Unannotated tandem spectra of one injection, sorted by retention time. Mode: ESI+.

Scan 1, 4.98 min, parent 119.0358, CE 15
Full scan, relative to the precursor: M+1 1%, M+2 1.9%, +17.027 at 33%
114.0604:100.0,
119.0370:93.5

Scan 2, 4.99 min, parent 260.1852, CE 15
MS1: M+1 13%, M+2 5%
119.0606:18.8,
135.1227:28.2,
137.0490:100.0,
144.1040:36.7,
153.0924:22.4,
161.1048:23.5,
165.0938:15.9,
175.1102:18.8,
179.1152:30.0,
187.0608:15.3,
203.0862:23.5,
246.1481:15.3,
246.1686:17.1,
260.1890:20.6

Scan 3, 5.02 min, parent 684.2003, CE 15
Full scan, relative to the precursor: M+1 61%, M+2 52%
147.0662:19.8,
207.0327:37.0,
221.0851:46.8,
266.9989:27.5,
281.0514:27.1,
341.0179:100.0,
342.0179:45.3,
355.0691:37.6,
356.0696:11.8,
400.9829:15.1,
429.0791:12.2,
429.0877:38.0,
430.0881:16.8,
684.2009:11.8

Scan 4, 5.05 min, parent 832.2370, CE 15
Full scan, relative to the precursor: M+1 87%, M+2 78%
147.0665:13.4,
184.0730:11.9,
207.0331:20.9,
221.0838:40.1,
266.9984:28.0,
281.0505:67.0,
282.0510:16.5,
326.9632:11.0,
341.0172:22.8,
355.0696:100.0,
356.0685:29.3,
357.0685:21.5,
415.0358:14.1,
832.2477:12.0

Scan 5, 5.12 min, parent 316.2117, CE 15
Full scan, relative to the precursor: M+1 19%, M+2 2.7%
109.1038:68.1,
127.0362:87.9,
135.1151:73.5,
137.0153:73.5,
144.0820:69.4,
147.0932:87.7,
157.1005:79.6,
182.0684:75.5,
183.0955:85.7,
209.1354:75.5,
224.9168:71.4,
239.1286:100.0,
280.2352:71.4,
282.9969:69.4

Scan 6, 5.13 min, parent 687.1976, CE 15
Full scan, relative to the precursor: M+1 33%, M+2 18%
147.0653:35.6,
221.0786:35.4,
251.9667:33.7,
326.9851:68.2,
341.0149:39.1,
341.0224:63.9,
342.0164:46.7,
343.0111:58.6,
343.0199:62.1,
355.0687:39.4,
356.0675:33.0,
357.0702:43.9,
431.0841:100.0,
432.0906:32.6

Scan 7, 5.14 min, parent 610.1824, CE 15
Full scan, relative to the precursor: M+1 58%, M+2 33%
147.0685:12.3,
221.0845:47.5,
266.9987:63.1,
267.9957:10.1,
268.0014:12.1,
281.0487:28.4,
281.0544:40.5,
282.0518:19.3,
355.0680:100.0,
356.0685:23.5,
357.0650:9.2,
400.9879:15.6,
401.9792:11.2,
446.3201:8.6

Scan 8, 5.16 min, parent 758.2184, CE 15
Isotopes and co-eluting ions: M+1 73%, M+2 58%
147.0656:37.4,
184.0729:71.2,
207.0326:23.2,
221.0849:32.4,
281.0506:100.0,
282.0534:15.9,
326.9658:19.2,
341.0182:51.6,
343.0174:13.3,
355.0684:17.8,
415.0381:16.0,
429.0837:10.2,
503.1073:19.3,
758.2181:15.5

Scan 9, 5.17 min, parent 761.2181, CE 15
147.0665:25.3,
184.0730:100.0,
207.0332:21.0,
281.0515:89.0,
282.0514:54.9,
283.0481:72.1,
283.0566:20.0,
284.0482:17.0,
341.0168:26.6,
343.0151:48.1,
356.0727:22.5,
416.0339:15.2,
431.0866:14.6,
623.5005:15.9

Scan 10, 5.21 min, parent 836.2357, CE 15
184.0742:18.1,
207.0314:12.0,
223.0822:13.0,
281.0450:15.9,
281.0518:14.6,
282.0538:12.8,
283.0479:17.9,
355.0709:20.9,
356.0660:18.7,
356.0761:18.8,
357.0688:21.7,
651.5320:100.0,
652.5303:18.9,
653.5441:18.9

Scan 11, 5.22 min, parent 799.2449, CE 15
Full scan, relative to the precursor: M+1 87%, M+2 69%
184.0722:100.0,
184.0774:25.7,
218.1428:17.4,
230.1642:20.5,
234.9527:23.6,
248.2200:33.3,
330.2119:15.9,
411.2222:21.5,
413.7989:19.0,
463.1987:21.0,
517.7750:19.5,
537.4620:20.5,
608.6957:18.5,
774.6524:31.3

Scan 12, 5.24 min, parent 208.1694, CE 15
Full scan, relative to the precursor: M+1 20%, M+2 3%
124.9508:5.6,
137.0820:4.8,
148.0751:5.6,
162.0930:23.1,
176.1065:11.2,
177.1025:5.5,
177.1139:8.3,
178.1229:38.4,
179.1236:5.9,
192.1394:69.8,
193.1445:26.8,
194.1519:5.6,
194.1561:5.1,
208.1694:100.0

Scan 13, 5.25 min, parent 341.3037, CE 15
146.0961:11.7,
201.9827:11.6,
240.2313:100.0,
241.7990:15.7,
277.2050:13.1,
294.9375:27.3,
296.2874:15.3,
296.2988:19.3,
296.9177:15.7,
325.9772:10.8,
326.9630:44.8,
326.9715:45.0,
326.9827:11.5,
327.9636:36.7

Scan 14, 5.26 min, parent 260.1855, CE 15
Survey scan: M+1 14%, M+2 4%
102.9521:80.4,
117.0605:58.1,
120.0804:86.9,
135.0813:56.5,
135.0956:67.3,
156.0847:100.0,
174.1867:84.8,
175.0493:60.7,
177.1142:97.8,
189.0717:76.1,
198.0940:47.8,
203.1335:93.4,
218.1913:78.3,
229.0717:45.6

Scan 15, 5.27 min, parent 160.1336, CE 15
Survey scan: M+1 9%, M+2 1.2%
105.0709:69.7,
115.0526:57.5,
117.0534:75.7,
117.0605:53.8,
118.0653:69.4,
128.0630:54.5,
131.0468:45.4,
141.9269:84.8,
152.0982:54.5,
160.1330:100.0

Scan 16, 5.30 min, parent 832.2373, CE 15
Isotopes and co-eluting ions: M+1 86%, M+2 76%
147.0656:22.6,
207.0331:21.4,
221.0850:32.1,
266.9995:24.5,
281.0512:64.1,
282.0503:16.6,
326.9659:11.5,
341.0171:28.6,
355.0695:100.0,
356.0709:30.6,
357.0701:24.3,
415.0385:13.0,
429.0886:12.6,
832.2370:14.3

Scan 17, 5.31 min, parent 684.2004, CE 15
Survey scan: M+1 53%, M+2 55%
147.0663:23.0,
207.0317:39.6,
221.0849:43.8,
266.9977:17.9,
281.0511:26.3,
341.0172:100.0,
342.0119:11.7,
342.0198:35.9,
343.0154:16.1,
355.0692:35.3,
356.0716:11.7,
429.0866:59.5,
430.0885:25.7,
431.0835:16.9

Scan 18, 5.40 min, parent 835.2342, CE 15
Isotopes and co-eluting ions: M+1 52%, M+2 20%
147.0667:22.8,
221.0857:28.9,
222.0853:21.9,
266.9979:25.8,
268.9947:23.8,
281.0514:46.7,
282.0511:29.8,
283.0480:26.0,
355.0665:29.7,
356.0692:53.2,
357.0714:30.7,
358.0662:21.8,
434.7836:19.1,
651.5305:100.0

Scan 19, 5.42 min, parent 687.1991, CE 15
207.0357:26.9,
221.0858:50.5,
223.0803:29.9,
268.9952:46.2,
283.0508:31.9,
333.3008:31.9,
341.0135:37.5,
341.0244:62.3,
342.0168:45.6,
343.0137:100.0,
357.0708:31.9,
358.0687:36.9,
430.0879:46.9,
431.0885:69.1

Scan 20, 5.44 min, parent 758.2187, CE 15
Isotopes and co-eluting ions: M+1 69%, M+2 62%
147.0662:31.0,
184.0735:56.4,
207.0337:21.4,
221.0853:27.7,
281.0506:100.0,
282.0496:25.7,
283.0479:16.1,
326.9646:18.1,
341.0137:26.0,
341.0207:29.0,
355.0700:16.9,
429.0894:20.0,
430.0899:12.7,
758.2175:16.3

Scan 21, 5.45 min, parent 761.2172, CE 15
147.0659:18.8,
184.0728:100.0,
207.0342:23.2,
221.0852:13.8,
281.0515:73.2,
282.0506:38.7,
283.0500:31.7,
328.9587:10.6,
341.0174:11.6,
342.0193:15.2,
343.0183:17.9,
505.1106:11.7,
623.4973:20.9,
761.2078:13.6

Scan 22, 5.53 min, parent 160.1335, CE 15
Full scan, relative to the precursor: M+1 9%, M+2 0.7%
100.0785:85.7,
115.0554:100.0,
117.0577:53.6,
120.9790:57.1,
129.0425:71.4,
131.8577:53.6,
132.9777:56.7

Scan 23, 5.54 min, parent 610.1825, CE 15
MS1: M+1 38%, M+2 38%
147.0666:20.0,
221.0863:41.4,
255.2337:13.5,
266.9982:92.4,
267.9973:15.3,
281.0523:100.0,
282.0564:25.3,
283.0553:13.0,
328.9654:16.1,
355.0636:35.2,
355.0714:83.3,
356.0686:23.8,
400.9815:22.0,
610.1756:16.1

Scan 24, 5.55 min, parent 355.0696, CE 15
104.0605:29.6,
145.1002:41.4,
155.1463:25.8,
169.1030:30.2,
180.0944:25.8,
183.1176:30.2,
185.1331:24.6,
197.1306:26.5,
216.1651:24.6,
227.1790:25.2,
266.9944:24.7,
266.9999:100.0,
322.2442:39.7,
324.3223:27.7

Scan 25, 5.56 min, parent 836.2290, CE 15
148.0661:18.1,
184.0738:56.6,
223.0826:25.0,
281.0532:38.3,
283.0458:33.0,
343.0175:18.5,
344.0108:29.1,
355.0735:66.7,
356.0652:48.2,
357.0734:48.3,
651.5177:51.9,
651.5317:100.0,
652.5349:36.0,
674.6592:27.3

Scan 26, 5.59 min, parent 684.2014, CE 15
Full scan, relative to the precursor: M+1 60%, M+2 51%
147.0675:20.3,
207.0326:31.4,
221.0839:41.7,
266.9975:26.3,
281.0486:22.5,
324.9875:11.5,
341.0171:100.0,
342.0185:21.9,
343.0143:20.6,
355.0702:34.4,
400.9819:13.4,
429.0865:40.0,
430.0878:22.5,
431.0819:14.0

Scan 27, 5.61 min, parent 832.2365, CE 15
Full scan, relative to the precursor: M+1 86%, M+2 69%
184.0747:14.1,
207.0316:22.2,
221.0845:58.5,
267.0008:29.7,
281.0504:68.0,
282.0511:23.7,
283.0469:11.6,
341.0183:34.9,
355.0691:100.0,
356.0691:47.0,
357.0667:15.7,
415.0356:17.9,
429.0840:12.6,
832.2268:17.0

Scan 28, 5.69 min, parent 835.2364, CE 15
184.0740:82.0,
221.0841:51.2,
266.9942:29.5,
267.0001:27.8,
281.0507:100.0,
282.0552:38.4,
283.0481:25.6,
343.0139:24.8,
355.0705:95.0,
356.0628:43.8,
356.0732:40.7,
357.0668:61.7,
651.5357:86.7,
835.2357:65.3

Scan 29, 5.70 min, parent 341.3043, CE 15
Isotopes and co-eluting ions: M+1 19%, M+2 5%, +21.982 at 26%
157.0816:14.5,
205.1676:16.6,
231.1411:30.3,
240.2346:72.6,
296.9193:22.0,
297.2971:28.2,
303.9151:17.0,
314.1497:14.1,
324.9906:31.2,
325.9649:29.5,
326.9636:100.0,
327.1408:14.3,
327.9671:12.9,
341.3000:17.9

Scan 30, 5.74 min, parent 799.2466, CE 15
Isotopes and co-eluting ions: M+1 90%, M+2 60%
116.1065:36.0,
135.0347:33.2,
184.0689:69.7,
184.0754:100.0,
207.0274:39.6,
210.1493:26.7,
243.9435:26.7,
388.2812:31.0,
419.9742:52.6,
443.1955:28.8,
588.8849:28.1,
677.8986:38.2,
697.2220:33.2,
702.6976:27.4

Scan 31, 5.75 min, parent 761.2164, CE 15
147.0666:23.7,
184.0738:100.0,
222.0831:13.3,
223.0827:10.0,
281.0519:68.8,
282.0518:50.2,
283.0444:32.6,
326.9654:13.3,
341.0168:36.1,
342.0173:28.0,
343.0157:28.7,
344.0143:11.5,
357.0697:10.9,
432.0847:10.4

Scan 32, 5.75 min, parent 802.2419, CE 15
112.0822:17.1,
115.0391:14.8,
176.1541:12.0,
184.0692:24.6,
184.0744:100.0,
426.6591:14.4,
450.9871:12.0,
550.1743:13.4,
576.1878:22.7,
661.8859:13.0,
665.4235:22.2,
697.4333:13.4,
785.6503:14.8,
790.7114:25.0

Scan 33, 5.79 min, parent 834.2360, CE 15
184.0720:47.8,
207.0345:23.9,
221.0851:66.7,
266.9953:18.4,
267.9990:18.9,
281.0500:100.0,
282.0495:31.6,
283.0487:40.0,
341.0180:30.1,
355.0685:84.7,
356.0715:97.4,
357.0672:56.7,
651.5283:43.1,
651.5386:18.8

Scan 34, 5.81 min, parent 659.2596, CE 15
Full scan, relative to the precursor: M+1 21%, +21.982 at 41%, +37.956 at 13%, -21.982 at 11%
117.1157:6.6,
157.1716:11.1,
240.9719:7.6,
262.9632:8.3,
343.1925:15.4,
385.2793:10.9,
403.2273:7.6,
416.1622:7.8,
449.3036:9.9,
469.3736:8.7,
481.2053:26.2,
495.2708:7.4,
631.3459:6.9,
659.2526:100.0

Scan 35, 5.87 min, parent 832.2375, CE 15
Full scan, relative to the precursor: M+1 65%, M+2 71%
147.0667:17.6,
184.0748:21.2,
207.0339:15.7,
221.0847:32.7,
266.9995:36.4,
281.0512:83.0,
282.0525:12.6,
341.0166:21.6,
355.0680:100.0,
356.0670:42.6,
357.0699:11.3,
358.9915:15.2,
503.1066:10.2,
832.2358:10.9

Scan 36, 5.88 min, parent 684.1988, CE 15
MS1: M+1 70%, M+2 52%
147.0658:33.2,
207.0331:51.7,
221.0845:38.4,
266.9976:31.3,
281.0516:31.9,
324.9816:13.0,
341.0175:100.0,
342.0185:24.9,
343.0138:23.7,
355.0675:30.4,
356.0666:20.7,
429.0873:42.9,
430.0846:24.1,
431.0823:13.1

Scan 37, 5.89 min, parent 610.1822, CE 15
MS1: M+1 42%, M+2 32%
115.0542:9.7,
221.0857:81.6,
267.0000:52.5,
268.0020:13.0,
281.0501:55.0,
326.9625:10.9,
355.0697:100.0,
356.0677:29.4,
357.0669:27.7,
390.7935:13.6,
400.9847:31.0,
402.9821:13.4,
489.0518:13.0,
610.1816:15.0

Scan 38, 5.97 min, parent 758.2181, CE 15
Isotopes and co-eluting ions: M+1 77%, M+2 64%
147.0653:14.5,
184.0735:82.2,
207.0293:9.7,
221.0839:27.5,
266.9980:12.0,
281.0504:100.0,
282.0510:30.0,
283.0497:10.8,
326.9647:15.4,
341.0173:49.0,
342.0151:16.6,
355.0691:10.4,
415.0342:11.8,
503.1058:13.5

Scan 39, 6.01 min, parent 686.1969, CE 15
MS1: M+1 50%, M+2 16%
207.0328:100.0,
221.0868:77.1,
267.0037:34.3,
281.0505:44.3,
341.0191:88.4,
342.0220:57.5,
343.0140:84.2,
343.0219:26.8,
344.0179:31.8,
355.0734:38.6,
400.9847:29.2,
402.9785:50.0,
430.0826:26.4,
430.0947:44.3

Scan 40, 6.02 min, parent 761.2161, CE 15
147.0668:39.6,
184.0715:100.0,
184.0769:74.2,
221.0819:48.6,
222.0851:29.6,
281.0512:66.8,
282.0518:46.6,
283.0487:88.2,
341.0193:27.4,
342.0197:35.9,
357.0673:27.5,
417.0361:40.2,
431.0898:27.3,
623.5013:40.6

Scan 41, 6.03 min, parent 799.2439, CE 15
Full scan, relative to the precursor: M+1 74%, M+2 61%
171.1403:14.2,
184.0733:100.0,
199.1701:13.4,
329.7595:21.4,
439.3425:19.3,
453.2014:16.3,
520.6985:18.4,
537.4760:16.8,
611.2430:16.3,
668.1818:15.1,
702.2231:31.9,
740.4673:13.8,
748.1651:14.2,
775.6608:21.4

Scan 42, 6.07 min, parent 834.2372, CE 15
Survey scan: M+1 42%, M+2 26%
184.0718:24.0,
221.0814:35.9,
221.0894:20.4,
267.0024:44.8,
268.9998:17.1,
281.0507:87.4,
282.0499:28.7,
283.0463:28.5,
342.0188:17.6,
355.0701:100.0,
356.0678:70.5,
357.0669:48.2,
651.5343:14.9,
834.2449:20.1

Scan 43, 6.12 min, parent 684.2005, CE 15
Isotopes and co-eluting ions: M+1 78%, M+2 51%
147.0680:51.4,
207.0310:53.1,
221.0840:98.4,
266.9998:50.0,
281.0519:29.2,
324.9836:26.9,
341.0140:100.0,
341.0211:85.9,
342.0145:53.5,
343.0146:25.2,
355.0698:57.9,
400.9836:28.5,
429.0827:51.7,
429.0926:44.3

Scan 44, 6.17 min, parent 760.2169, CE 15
147.0641:17.9,
184.0742:100.0,
207.0312:29.2,
221.0835:12.9,
221.0901:10.9,
266.9993:14.8,
281.0526:69.0,
282.0510:44.6,
283.0488:28.2,
326.9612:14.5,
341.0188:23.4,
342.0146:13.2,
343.0169:21.3,
355.0714:15.6

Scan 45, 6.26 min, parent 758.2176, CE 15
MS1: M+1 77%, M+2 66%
147.0660:22.0,
149.0457:11.8,
184.0733:82.4,
207.0327:17.7,
221.0860:22.7,
281.0508:100.0,
282.0501:16.7,
326.9659:15.6,
341.0171:30.2,
342.0173:12.0,
355.0707:18.0,
415.0354:13.4,
430.0841:11.4,
503.1086:14.6

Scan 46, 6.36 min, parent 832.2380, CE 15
147.0671:22.5,
184.0740:26.4,
207.0341:21.0,
221.0839:51.2,
266.9958:21.3,
267.9961:11.9,
281.0501:100.0,
282.0526:15.7,
326.9634:12.2,
341.0172:22.9,
342.0188:10.4,
355.0705:99.8,
356.0698:41.4,
357.0631:11.1

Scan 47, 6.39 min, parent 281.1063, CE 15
106.0395:4.0,
109.0497:4.6,
125.0174:7.2,
127.0333:15.7,
150.0779:100.0,
151.0313:13.9,
151.0798:7.1,
153.0412:4.2,
178.0439:37.2,
179.0484:8.9,
220.0790:4.4,
237.1136:6.0,
248.9916:5.1

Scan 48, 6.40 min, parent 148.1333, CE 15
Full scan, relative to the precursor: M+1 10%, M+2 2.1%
105.0336:24.0,
109.0492:58.5,
148.1345:100.0

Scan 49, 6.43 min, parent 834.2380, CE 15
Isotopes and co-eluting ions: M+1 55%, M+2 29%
184.0730:36.5,
207.0323:40.7,
221.0834:44.2,
222.0876:38.0,
223.0836:30.9,
266.9972:39.0,
281.0495:100.0,
282.0501:76.0,
355.0642:53.9,
355.0727:88.1,
356.0627:27.8,
356.0709:81.0,
357.0667:89.6,
415.0351:29.2

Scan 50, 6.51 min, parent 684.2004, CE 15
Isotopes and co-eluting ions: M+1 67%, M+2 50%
147.0656:21.7,
208.0306:16.3,
221.0847:41.7,
266.9970:31.8,
281.0497:28.2,
324.9838:18.2,
341.0173:100.0,
342.0178:29.0,
343.0137:18.7,
355.0707:35.1,
429.0840:39.9,
429.0924:13.8,
430.0917:15.0,
684.2070:13.9

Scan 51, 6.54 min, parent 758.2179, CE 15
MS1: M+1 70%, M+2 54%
147.0658:26.6,
184.0732:100.0,
207.0323:11.5,
221.0841:24.3,
266.9970:15.2,
281.0506:81.9,
282.0513:18.4,
326.9668:11.2,
341.0161:27.8,
343.0133:10.3,
355.0677:15.4,
415.0367:17.8,
429.0883:10.5,
758.2169:10.3

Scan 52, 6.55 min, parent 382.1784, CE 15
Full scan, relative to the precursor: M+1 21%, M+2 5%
125.0176:5.8,
126.0254:33.5,
127.0322:9.1,
185.0982:100.0,
186.1011:9.4,
187.0923:5.8

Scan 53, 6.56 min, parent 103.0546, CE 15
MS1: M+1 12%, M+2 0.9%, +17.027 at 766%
102.0901:16.3,
103.0543:100.0

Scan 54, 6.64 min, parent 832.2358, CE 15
147.0670:24.0,
184.0733:36.4,
207.0344:16.4,
221.0838:46.6,
222.0808:10.3,
266.9992:15.5,
281.0519:54.3,
299.0630:9.6,
326.9641:14.0,
341.0173:22.2,
355.0689:100.0,
356.0681:26.1,
415.0334:12.3,
832.2313:18.8

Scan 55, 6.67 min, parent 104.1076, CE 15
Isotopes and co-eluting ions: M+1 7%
101.1747:21.9,
101.2495:34.2,
101.5567:13.2,
101.8352:21.1,
104.1086:100.0

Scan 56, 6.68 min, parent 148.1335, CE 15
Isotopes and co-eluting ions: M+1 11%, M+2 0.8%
102.1674:8.6,
109.4738:9.1,
115.8981:16.7,
148.1345:100.0

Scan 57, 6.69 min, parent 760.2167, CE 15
147.0658:29.5,
184.0742:100.0,
207.0320:13.3,
281.0530:49.8,
282.0495:37.4,
283.0467:22.9,
341.0157:20.8,
342.0133:13.1,
342.0238:11.3,
343.0129:23.4,
355.0664:13.9,
356.0712:10.5,
357.0723:11.9,
760.2133:10.5

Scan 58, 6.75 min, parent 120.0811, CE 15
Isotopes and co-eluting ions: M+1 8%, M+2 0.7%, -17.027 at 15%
103.0549:100.0,
103.0582:36.0,
104.1352:38.2,
120.0780:56.5

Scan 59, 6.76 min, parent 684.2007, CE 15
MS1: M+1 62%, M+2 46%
147.0670:26.6,
207.0312:26.2,
221.0830:33.2,
222.0859:14.6,
266.9999:22.3,
281.0509:17.1,
324.9859:13.1,
341.0177:100.0,
342.0165:35.4,
355.0676:28.5,
400.9836:10.2,
429.0867:58.7,
430.0878:20.4,
684.2025:16.0

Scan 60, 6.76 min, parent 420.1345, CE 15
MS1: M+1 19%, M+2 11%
141.1259:15.0,
149.0224:19.6,
204.1554:14.5,
207.9717:17.3,
208.0302:15.0,
218.0040:30.9,
318.2442:14.5,
333.0672:100.0,
334.0711:18.3,
335.0628:29.0,
384.9515:19.2,
384.9613:31.3,
393.8135:16.9,
420.1361:15.0

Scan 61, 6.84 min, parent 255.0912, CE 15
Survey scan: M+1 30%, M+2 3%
113.0178:12.2,
118.0408:5.5,
125.0176:100.0,
126.0218:5.5,
127.0307:5.1,
135.0022:5.0,
136.0875:13.1,
138.0114:4.4,
141.0138:5.1,
152.0284:36.2,
154.0255:5.0,
168.0240:18.3,
211.1010:20.2,
212.1068:5.7

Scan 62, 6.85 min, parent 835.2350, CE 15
184.0739:100.0,
209.0273:11.3,
221.0852:28.2,
267.0015:20.3,
281.0532:26.4,
283.0505:11.4,
341.0201:16.7,
342.0182:10.7,
355.0701:51.3,
356.0721:20.0,
357.0702:61.3,
358.0682:13.2,
401.9820:10.5,
652.5300:19.2

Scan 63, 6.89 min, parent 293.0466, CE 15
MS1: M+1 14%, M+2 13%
133.1039:61.3,
138.9561:64.5,
144.0828:59.7,
146.0638:59.7,
151.0873:45.2,
155.0740:58.1,
162.0563:100.0,
195.9436:59.7,
230.1912:46.8,
249.1942:58.1,
250.9650:46.8,
251.9732:46.8,
259.0899:51.6,
280.2145:74.2

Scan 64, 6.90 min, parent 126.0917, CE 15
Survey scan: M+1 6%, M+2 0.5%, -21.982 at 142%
100.0688:36.0,
126.0886:27.9,
126.0933:100.0

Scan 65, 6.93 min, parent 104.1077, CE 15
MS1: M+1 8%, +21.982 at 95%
100.9547:4.6,
101.9624:8.0,
104.1076:100.0

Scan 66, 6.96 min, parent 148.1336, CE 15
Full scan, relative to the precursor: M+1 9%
131.0716:65.7,
132.0704:42.8,
148.1299:57.2,
148.1353:100.0

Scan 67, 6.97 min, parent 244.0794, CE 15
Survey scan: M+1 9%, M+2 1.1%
104.1061:95.8,
118.0176:43.8,
143.0798:58.3,
145.9911:62.3,
148.0731:31.2,
155.0857:100.0,
161.0978:43.8,
177.9466:39.6,
191.0029:33.3,
217.1317:32.5,
217.1396:38.3,
218.0822:52.1,
226.0667:68.8

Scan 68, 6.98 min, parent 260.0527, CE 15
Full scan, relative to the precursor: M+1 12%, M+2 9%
104.1083:63.0,
105.1121:52.2,
106.0662:78.3,
125.0988:56.5,
130.0645:45.7,
153.0221:100.0,
160.9191:56.5,
171.0802:43.5,
176.0738:41.3,
215.1774:41.3,
222.7443:50.0,
223.0229:50.0,
244.1072:63.0,
245.0918:52.2

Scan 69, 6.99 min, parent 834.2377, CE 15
147.0662:30.9,
184.0718:33.6,
184.0764:22.1,
221.0837:39.5,
221.0895:22.5,
222.0867:29.7,
266.9984:25.7,
281.0511:58.5,
282.0559:29.1,
283.0464:26.4,
341.0168:28.7,
355.0687:100.0,
356.0722:86.5,
357.0641:22.6

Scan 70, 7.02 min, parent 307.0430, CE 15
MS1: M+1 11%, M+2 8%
110.0629:54.5,
124.0404:71.2,
127.0521:53.0,
134.9915:66.7,
145.0618:98.5,
157.0872:78.8,
169.1017:78.8,
170.0827:90.9,
201.1657:75.8,
201.8481:100.0,
265.1878:77.3,
266.9974:54.5,
290.1824:54.5,
295.9321:83.3

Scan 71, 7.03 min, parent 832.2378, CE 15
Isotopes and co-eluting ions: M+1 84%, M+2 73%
184.0742:23.8,
207.0308:17.6,
221.0837:40.2,
266.9985:15.6,
281.0503:66.5,
282.0540:10.2,
326.9671:12.2,
341.0199:19.1,
355.0704:100.0,
356.0682:23.4,
356.0776:14.4,
357.0703:16.1,
415.0375:9.8,
832.2371:21.3

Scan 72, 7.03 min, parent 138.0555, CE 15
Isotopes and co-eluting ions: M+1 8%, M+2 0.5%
120.0397:100.0

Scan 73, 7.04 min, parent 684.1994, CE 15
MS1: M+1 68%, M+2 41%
207.0315:37.1,
221.0840:41.3,
266.9978:21.7,
267.9984:14.0,
281.0498:33.4,
282.0521:13.9,
341.0190:100.0,
342.0157:28.0,
343.0121:29.7,
355.0681:21.9,
356.0739:14.4,
400.9824:19.9,
429.0905:38.5,
430.0821:17.7

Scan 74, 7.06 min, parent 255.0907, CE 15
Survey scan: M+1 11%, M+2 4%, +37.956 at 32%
113.0185:12.8,
117.9999:8.7,
125.0170:100.0,
126.0194:12.2,
135.0005:13.9,
152.0290:11.4,
154.0067:7.7,
168.0257:8.8,
178.0087:8.7,
211.1003:23.9,
211.1046:8.8,
212.1075:8.1,
212.1324:8.0,
244.1840:9.1

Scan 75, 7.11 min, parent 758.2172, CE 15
124.9985:14.0,
147.0661:17.4,
184.0736:100.0,
185.0813:13.4,
266.9956:14.2,
281.0525:87.5,
282.0519:23.4,
283.0465:15.6,
341.0172:54.6,
342.0196:13.9,
355.0738:13.1,
415.0350:32.0,
429.0901:17.3,
503.1051:12.3

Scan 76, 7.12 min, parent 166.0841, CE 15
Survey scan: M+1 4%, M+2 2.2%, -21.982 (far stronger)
104.0571:100.0,
151.0519:39.5,
166.0820:71.0

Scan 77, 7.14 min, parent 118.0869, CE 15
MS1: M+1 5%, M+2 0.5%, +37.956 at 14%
102.0770:3.4,
104.1073:1.5,
113.9994:4.4,
116.0459:1.0,
116.1035:2.1,
118.0864:100.0

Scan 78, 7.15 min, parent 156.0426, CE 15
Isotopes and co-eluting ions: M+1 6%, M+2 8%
112.0522:54.3,
144.0931:97.1,
151.1151:100.0

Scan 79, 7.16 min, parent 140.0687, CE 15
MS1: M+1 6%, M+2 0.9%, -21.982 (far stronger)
102.0528:21.4,
104.1072:100.0,
114.0754:45.7,
115.0533:22.9

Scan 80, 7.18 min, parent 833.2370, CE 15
147.0675:48.7,
184.0688:39.0,
184.0747:60.3,
221.0835:70.8,
221.0894:40.2,
222.0828:42.6,
238.1778:35.9,
281.0475:67.9,
343.0246:38.7,
355.0682:100.0,
356.0728:52.0,
357.0677:43.6,
415.0365:41.9,
429.0873:79.4

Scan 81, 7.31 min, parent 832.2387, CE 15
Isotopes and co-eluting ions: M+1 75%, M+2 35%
156.0411:15.1,
207.0335:22.9,
221.0845:54.1,
266.9956:22.6,
267.0042:13.9,
267.9999:15.8,
281.0488:62.9,
282.0492:15.0,
282.0561:11.2,
326.9644:26.4,
355.0715:100.0,
356.0642:24.3,
357.0661:30.5,
401.9904:11.2

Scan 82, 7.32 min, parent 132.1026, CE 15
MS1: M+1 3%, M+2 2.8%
128.3240:100.0

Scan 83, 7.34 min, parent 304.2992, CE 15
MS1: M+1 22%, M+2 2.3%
114.8557:23.5,
134.0722:17.7,
135.0322:21.2,
174.0361:21.2,
174.9655:25.0,
177.8810:25.4,
191.2417:21.2,
210.1872:29.3,
212.2383:100.0,
213.9668:18.9,
260.0238:23.5,
262.1714:19.3,
273.8483:21.6,
280.8318:19.3

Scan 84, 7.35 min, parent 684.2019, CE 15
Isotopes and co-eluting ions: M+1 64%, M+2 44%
147.0648:31.7,
207.0350:41.0,
221.0875:68.8,
222.0887:30.5,
267.0038:52.3,
281.0534:59.5,
324.9896:33.1,
341.0134:100.0,
341.0204:92.3,
342.0188:65.5,
343.0176:28.7,
355.0680:83.0,
429.0879:62.0,
515.4473:33.1

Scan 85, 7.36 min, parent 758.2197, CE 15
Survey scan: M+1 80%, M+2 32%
147.0642:38.8,
184.0731:83.5,
207.0321:21.2,
221.0843:51.5,
266.9987:18.9,
281.0504:100.0,
282.0513:43.9,
326.9647:28.1,
341.0177:41.5,
355.0691:21.7,
416.0362:19.2,
429.0871:20.9,
503.1059:18.1,
758.2177:28.4

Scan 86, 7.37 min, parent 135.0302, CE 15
119.0393:100.0

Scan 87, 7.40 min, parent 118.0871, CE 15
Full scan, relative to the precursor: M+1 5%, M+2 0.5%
100.9681:1.6,
107.7244:2.4,
114.4301:1.1,
116.5154:1.0,
118.0864:100.0

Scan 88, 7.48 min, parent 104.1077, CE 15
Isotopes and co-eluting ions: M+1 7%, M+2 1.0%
100.2237:14.2,
100.9932:14.2,
101.4607:27.3,
102.4647:19.9,
104.1069:100.0

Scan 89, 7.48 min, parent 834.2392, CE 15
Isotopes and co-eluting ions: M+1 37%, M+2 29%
221.0827:53.4,
222.0856:25.6,
266.9988:41.3,
268.9781:20.1,
281.0533:61.9,
282.0533:45.9,
283.0473:19.8,
341.0197:21.8,
355.0700:100.0,
356.0685:80.9,
357.0675:31.2,
624.5538:20.1,
674.5693:23.8,
834.2513:20.0

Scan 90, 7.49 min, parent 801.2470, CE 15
129.0554:36.5,
161.0974:30.2,
178.9987:42.7,
179.8349:59.4,
184.0730:100.0,
291.1208:29.2,
375.3808:34.4,
384.7453:40.6,
502.8142:61.5,
506.2340:32.3,
522.2565:74.0,
634.3972:61.5,
696.9634:30.2,
716.9934:30.2

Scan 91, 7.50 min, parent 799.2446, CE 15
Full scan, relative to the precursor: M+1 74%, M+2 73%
118.0867:40.0,
138.0532:35.7,
156.1817:38.6,
213.0448:34.3,
289.2036:34.3,
298.9816:37.1,
627.4072:38.6,
628.3438:38.6,
632.6612:100.0,
662.2794:54.3,
690.5973:40.0,
721.4446:81.4,
749.3362:61.4,
767.8837:34.3

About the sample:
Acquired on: Waters SYNAPT G2-S
